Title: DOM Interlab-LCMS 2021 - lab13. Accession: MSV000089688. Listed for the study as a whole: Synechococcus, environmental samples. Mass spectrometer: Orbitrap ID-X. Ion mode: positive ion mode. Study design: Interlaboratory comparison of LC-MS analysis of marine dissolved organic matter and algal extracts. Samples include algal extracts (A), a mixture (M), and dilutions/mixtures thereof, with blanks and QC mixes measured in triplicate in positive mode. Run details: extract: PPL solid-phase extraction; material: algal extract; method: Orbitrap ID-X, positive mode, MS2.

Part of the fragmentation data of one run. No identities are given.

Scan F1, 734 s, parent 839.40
- <8%: 95.18 / 109.21 / 495.78 / 541.83 / 566.87
- 8-33%: 239.47 / 315.59 / 341.63 / 481.83 / 539.82 / 540.83 / 580.10
- >33%: 313.58 / 314.59 / 339.63 / 340.63 / 578.09 / 579.10

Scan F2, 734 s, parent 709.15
- <8%: 229.37 / 260.42 / 276.43 / 328.58
- 8-33%: 109.21 / 155.26 / 173.29 / 173.54 / 189.30 / 203.33 / 227.35 / 312.57
- >33%: 259.41 / 275.42 / 311.57 / 327.58 / 511.87 / 512.87

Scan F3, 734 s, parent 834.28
- <8%: 173.54 / 173.55 / 267.42 / 313.58 / 465.82 / 497.80 / 503.87 / 505.89 / 577.78 / 578.79 / 590.07 / 602.04 / 620.07 / 672.06
- 8-33%: 311.57 / 660.02 / 661.02
- >33%: 834.28

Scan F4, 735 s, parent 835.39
- 8-33%: 267.42 / 273.46 / 312.57 / 313.58 / 465.82 / 503.87 / 504.87 / 505.89 / 602.04 / 603.05 / 620.07 / 621.08 / 661.02 / 662.02
- >33%: 173.54 / 173.55 / 311.57 / 835.28

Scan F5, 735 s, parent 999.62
- 8-33%: 173.55 / 173.56 / 267.42 / 273.46 / 291.48 / 314.59 / 505.89 / 506.90 / 507.91 / 508.91 / 604.06 / 605.06 / 622.09 / 623.09 / 785.31 / 999.66
- >33%: 173.54 / 313.58

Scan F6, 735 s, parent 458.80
- <8%: 95.18 / 146.86 / 156.26 / 173.29 / 458.75
- 8-33%: 113.21 / 127.24 / 141.27 / 146.85 / 223.43 / 270.48 / 458.81 / 458.85 / 458.89
- >33%: 109.21 / 155.26 / 251.45 / 269.48

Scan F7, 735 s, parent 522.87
- <8%: 95.18 / 105.21 / 106.16 / 125.12 / 127.24 / 155.26 / 173.54 / 185.26 / 258.37 / 339.63 / 487.79 / 505.85 / 522.83
- 8-33%: 86.18 / 504.84
- >33%: 104.21 / 184.26 / 522.87

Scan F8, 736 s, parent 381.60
- 8-33%: 67.12 / 109.21 / 121.22 / 133.23 / 161.29 / 245.47 / 263.50 / 381.64 / 381.76
- >33%: 69.14 / 81.15 / 83.17 / 95.18 / 97.20 / 327.56 / 359.38 / 363.57 / 381.60

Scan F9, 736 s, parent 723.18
- <8%: 121.22 / 197.31 / 272.43 / 507.87
- 8-33%: 109.21 / 133.23 / 151.26 / 179.29 / 215.34 / 253.40 / 312.57 / 562.01
- >33%: 173.54 / 271.42 / 289.45 / 311.57 / 525.90 / 526.91

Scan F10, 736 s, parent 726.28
- <8%: 95.18 / 109.21 / 135.25 / 145.31 / 149.03 / 185.40 / 415.69 / 433.69 / 511.87 / 686.11
- 8-33%: 173.54 / 313.58 / 416.72 / 447.74 / 726.13
- >33%: 137.18 / 415.72 / 726.28

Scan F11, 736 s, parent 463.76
- <8%: 98.49 / 109.21 / 119.87 / 146.84 / 146.85 / 146.90 / 179.28 / 181.30 / 196.70 / 224.95 / 324.03 / 394.37 / 463.89
- 8-33%: 173.54 / 195.29 / 291.48 / 463.73
- >33%: 463.76

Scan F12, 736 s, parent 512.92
- <8%: 130.22 / 289.50
- 8-33%: 173.54 / 173.55 / 177.29 / 239.39 / 275.47 / 283.46 / 307.53 / 328.53 / 477.79 / 495.82 / 495.88 / 512.81 / 512.92
- >33%: 89.15 / 133.22 / 327.53

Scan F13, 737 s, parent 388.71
- <8%: 69.14 / 77.65 / 89.15 / 95.18 / 97.20 / 111.23 / 133.22 / 139.25 / 173.54 / 173.55 / 214.35 / 347.56 / 347.60 / 371.59 / 388.68 / 388.74 / 388.78
- >33%: 388.71

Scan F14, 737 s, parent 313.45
- <8%: 67.12 / 69.14 / 71.16 / 81.15 / 83.17 / 85.19 / 92.15 / 95.18 / 109.21 / 123.24 / 150.18 / 173.54 / 313.53 / 313.55 / 313.68
- 8-33%: 313.58
- >33%: 91.14 / 149.17

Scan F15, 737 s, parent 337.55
- <8%: 71.16 / 85.19 / 99.18 / 109.21 / 157.66 / 161.88 / 173.53 / 173.53 / 183.29 / 222.41 / 305.51 / 337.55 / 337.69
- 8-33%: 99.08 / 173.54 / 173.55
- >33%: 139.15 / 197.25

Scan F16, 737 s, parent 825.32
- 8-33%: 109.21 / 146.85 / 155.26 / 230.38 / 251.45 / 312.57 / 314.59 / 325.56 / 482.86 / 565.03 / 599.08
- >33%: 229.37 / 311.57 / 313.58 / 465.82 / 466.82 / 564.03 / 825.33

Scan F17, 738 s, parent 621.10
- <8%: 95.18 / 109.21 / 173.55 / 251.30 / 291.37 / 291.50 / 308.53 / 314.59 / 364.61 / 412.54 / 621.16
- 8-33%: 273.30 / 290.50 / 313.58 / 314.37 / 382.64
- >33%: 371.47 / 621.10

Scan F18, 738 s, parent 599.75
- <8%: 99.18 / 115.17 / 117.19 / 173.54 / 175.19 / 183.26 / 197.23 / 264.31 / 293.37 / 332.43 / 350.47 / 599.75
- 8-33%: 252.30 / 263.31 / 292.37 / 349.47
- >33%: 251.30 / 291.37

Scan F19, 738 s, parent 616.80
- <8%: 99.18 / 115.17 / 117.19 / 173.54 / 175.19 / 197.23 / 252.30 / 264.31 / 350.47 / 599.75 / 600.76
- 8-33%: 263.31 / 292.37 / 349.47
- >33%: 251.30 / 291.37

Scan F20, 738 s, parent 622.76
- <8%: 109.21 / 116.37 / 146.85 / 146.86 / 173.54 / 184.26 / 241.62 / 251.30 / 277.18 / 291.50 / 373.48
- 8-33%: 273.30 / 274.30 / 371.47 / 372.47 / 622.98
- >33%: 622.76 / 623.11

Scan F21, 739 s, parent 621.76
- <8%: 173.54 / 274.30 / 290.50 / 291.50 / 308.53 / 309.53 / 313.58 / 314.59 / 382.64 / 383.64 / 622.01
- 8-33%: 273.30 / 314.37 / 372.47 / 621.97
- >33%: 371.47 / 621.76 / 622.11

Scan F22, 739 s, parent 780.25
- <8%: 139.41 / 223.40 / 259.41 / 291.17 / 311.57 / 314.59 / 315.54 / 485.91 / 677.58 / 780.33
- 8-33%: 173.54 / 241.43 / 313.58 / 399.58 / 583.88 / 780.24
- >33%: 554.01 / 555.01

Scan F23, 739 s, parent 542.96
- <8%: 81.15 / 123.20 / 221.36 / 526.93
- 8-33%: 109.21 / 121.22 / 152.83 / 177.29 / 293.50 / 327.53 / 372.60 / 507.83 / 525.92 / 542.96
- >33%: 89.15 / 133.22 / 173.54 / 371.60

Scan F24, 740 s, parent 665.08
- <8%: 81.15 / 111.19 / 121.22 / 135.25 / 139.21 / 173.54 / 214.33 / 232.36 / 237.46
- 8-33%: 83.17 / 157.24 / 175.27 / 312.57 / 468.81
- >33%: 213.32 / 231.35 / 311.57 / 467.80

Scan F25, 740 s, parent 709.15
- 8-33%: 95.18 / 97.20 / 109.21 / 125.22 / 173.55 / 189.30 / 203.33 / 227.35 / 260.42 / 275.42 / 285.53 / 301.47 / 311.57 / 328.58
- >33%: 259.41 / 327.58 / 511.87 / 512.88

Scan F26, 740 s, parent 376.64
- <8%: 67.12 / 69.10 / 83.17 / 126.22 / 157.28 / 173.55 / 189.30 / 346.57 / 359.60
- 8-33%: 97.20 / 107.19 / 135.21 / 153.24 / 204.33 / 345.57
- >33%: 125.22 / 203.33

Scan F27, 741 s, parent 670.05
- <8%: 95.18 / 125.22 / 178.06 / 241.90 / 311.57 / 313.58 / 354.07 / 354.09 / 415.57 / 416.57 / 496.79 / 497.84 / 497.88 / 498.84 / 623.43
- 8-33%: 173.54 / 495.78
- >33%: 670.05

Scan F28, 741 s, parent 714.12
- <8%: 95.18 / 125.22 / 146.84 / 146.85 / 173.54 / 173.55 / 215.34 / 231.58 / 293.50 / 313.58 / 323.30 / 444.63 / 453.81 / 512.80 / 546.14
- 8-33%: 443.63 / 511.79
- >33%: 714.12

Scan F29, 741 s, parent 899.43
- <8%: 95.18 / 121.22 / 135.25 / 139.25 / 163.27 / 173.54 / 181.30 / 185.30 / 227.35 / 246.39 / 558.96
- 8-33%: 245.38 / 302.47
- >33%: 301.46 / 313.58 / 314.59 / 539.93 / 540.93

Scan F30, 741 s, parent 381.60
- <8%: 69.14 / 77.29 / 89.15 / 109.21 / 121.22 / 155.26 / 159.43 / 173.53 / 173.55 / 187.08 / 195.32 / 196.32 / 381.64
- 8-33%: 173.54 / 251.45 / 283.51
- >33%: 359.38 / 381.60
